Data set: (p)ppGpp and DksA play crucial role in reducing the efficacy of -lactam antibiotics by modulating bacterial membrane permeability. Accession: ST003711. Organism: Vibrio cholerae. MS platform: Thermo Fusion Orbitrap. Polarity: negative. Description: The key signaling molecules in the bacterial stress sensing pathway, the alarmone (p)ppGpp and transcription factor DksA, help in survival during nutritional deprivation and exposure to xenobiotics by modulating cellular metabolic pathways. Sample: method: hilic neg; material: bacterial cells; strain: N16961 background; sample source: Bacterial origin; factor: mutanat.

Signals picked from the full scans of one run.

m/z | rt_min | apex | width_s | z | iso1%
199.0224 | 3.07 | 1.2e4 | 14 | - | -
540.8732 | 3.07 | 1.2e4 | 11 | - | -
96.0089 | 3.07 | 8.7e3 | 202 | - | -
423.0561 | 3.07 | 8.4e3 | 11 | - | -
236.9784 | 3.07 | 7.1e3 | 11 | - | -
272.9113 | 3.07 | 6.9e3 | 14 | - | -
254.9505 | 3.07 | 4.7e3 | 9 | - | -
338.9528 | 3.10 | 3.9e4 | 9 | - | -
217.9709 | 3.10 | 3.6e4 | 16 | - | -
384.8905 | 3.10 | 3.1e4 | 12 | - | -
348.9138 | 3.10 | 3.1e4 | 14 | - | -
252.9524 | 3.10 | 3.0e4 | 14 | - | -
460.8203 | 3.10 | 2.3e4 | 12 | - | -
176.9750 | 3.10 | 1.8e4 | 18 | - | -
359.1197 | 3.10 | 1.6e4 | 11 | - | -
442.8491 | 3.10 | 1.2e4 | 12 | - | -
534.7530 | 3.10 | 1.0e4 | 14 | - | -
496.7790 | 3.10 | 9.2e3 | 14 | - | -
462.8180 | 3.10 | 8.9e3 | 11 | - | -
408.9713 | 3.10 | 8.5e3 | 12 | - | -
248.9107 | 3.10 | 8.2e3 | 12 | - | -
285.0230 | 3.10 | 7.9e3 | 12 | - | -
370.9139 | 3.10 | 6.5e3 | 9 | - | -
325.0778 | 3.10 | 6.3e3 | 27 | - | -
360.9349 | 3.10 | 6.0e3 | 11 | - | -
404.9525 | 3.10 | 4.6e3 | 12 | - | -
185.0067 | 3.10 | 4.6e3 | 12 | - | -
230.9050 | 3.12 | 2.5e4 | 18 | - | -
195.0510 | 3.12 | 2.5e4 | 28 | - | -
340.8144 | 3.12 | 2.0e4 | 21 | - | -
338.8171 | 3.12 | 1.9e4 | 21 | - | -
203.1037 | 3.12 | 1.5e4 | 28 | - | -
376.9088 | 3.12 | 1.4e4 | 11 | - | -
385.1004 | 3.12 | 1.4e4 | 14 | - | -
412.8855 | 3.12 | 1.2e4 | 12 | - | -
200.9808 | 3.12 | 1.1e4 | 16 | - | -
328.9919 | 3.12 | 8.0e3 | 28 | - | -
498.7763 | 3.12 | 7.3e3 | 11 | - | -
486.8182 | 3.12 | 6.7e3 | 11 | - | -
182.0571 | 3.12 | 6.1e3 | 11 | - | -
